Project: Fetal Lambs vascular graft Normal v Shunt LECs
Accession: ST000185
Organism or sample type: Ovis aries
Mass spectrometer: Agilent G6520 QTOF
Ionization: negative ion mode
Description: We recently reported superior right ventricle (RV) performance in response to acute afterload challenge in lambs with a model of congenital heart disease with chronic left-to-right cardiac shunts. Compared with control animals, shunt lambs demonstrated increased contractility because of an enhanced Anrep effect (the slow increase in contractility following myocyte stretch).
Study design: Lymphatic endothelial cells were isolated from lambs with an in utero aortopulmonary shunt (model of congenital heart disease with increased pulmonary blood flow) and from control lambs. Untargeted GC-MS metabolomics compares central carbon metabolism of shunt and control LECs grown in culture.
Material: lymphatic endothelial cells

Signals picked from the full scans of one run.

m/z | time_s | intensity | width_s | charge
207.002 | 672 | 4.3e3 | 123 | -
116.962 | 672 | 3.8e3 | 150 | 1
156.954 | 673 | 1.8e3 | 71 | -
176.986 | 677 | 4.0e3 | 40 | -
334.895 | 678 | 4.9e3 | 62 | -
220.989 | 679 | 8.5e3 | 74 | -
242.963 | 680 | 3.1e3 | 63 | -
294.903 | 681 | 8.7e3 | 68 | -
263.034 | 682 | 1.8e3 | 28 | -
188.939 | 684 | 2.0e4 | 94 | -
400.865 | 684 | 4.2e3 | 54 | -
228.931 | 685 | 6.8e3 | 72 | -
59.014 | 688 | 5.1e3 | 96 | -
983.991 | 691 | 2.5e3 | 12 | 1
141.017 | 693 | 1.3e4 | 81 | -
176.985 | 693 | 3.6e3 | 44 | -
127.001 | 696 | 3.4e3 | 54 | -
162.971 | 696 | 2.7e3 | 78 | -
178.978 | 705 | 2.6e3 | 85 | -
122.967 | 711 | 8.1e3 | 144 | -
966.001 | 715 | 1.3e5 | 375 | -
866.006 | 717 | 4.3e3 | 288 | -
206.972 | 720 | 5.5e3 | 123 | -
242.964 | 737 | 2.5e3 | 27 | -
220.989 | 747 | 7.6e3 | 41 | -
221.019 | 766 | 5.6e3 | 41 | -
207.004 | 769 | 3.8e3 | 9 | -
178.977 | 792 | 2.1e3 | 11 | -
220.989 | 796 | 7.4e3 | 9 | -
232.925 | 801 | 2.2e3 | 54 | -
235.005 | 804 | 4.9e3 | 67 | -
221.001 | 807 | 6.6e3 | 6 | -
178.978 | 812 | 2.3e3 | 38 | -
685.086 | 814 | 2.7e3 | 15 | 1
540.053 | 817 | 1.7e5 | 13 | 1
662.100 | 817 | 9.7e4 | 13 | 1
562.034 | 817 | 3.2e4 | 15 | 1
684.081 | 817 | 9.5e3 | 15 | -
578.008 | 817 | 3.8e3 | 15 | 1
724.074 | 817 | 3.4e3 | 16 | 1
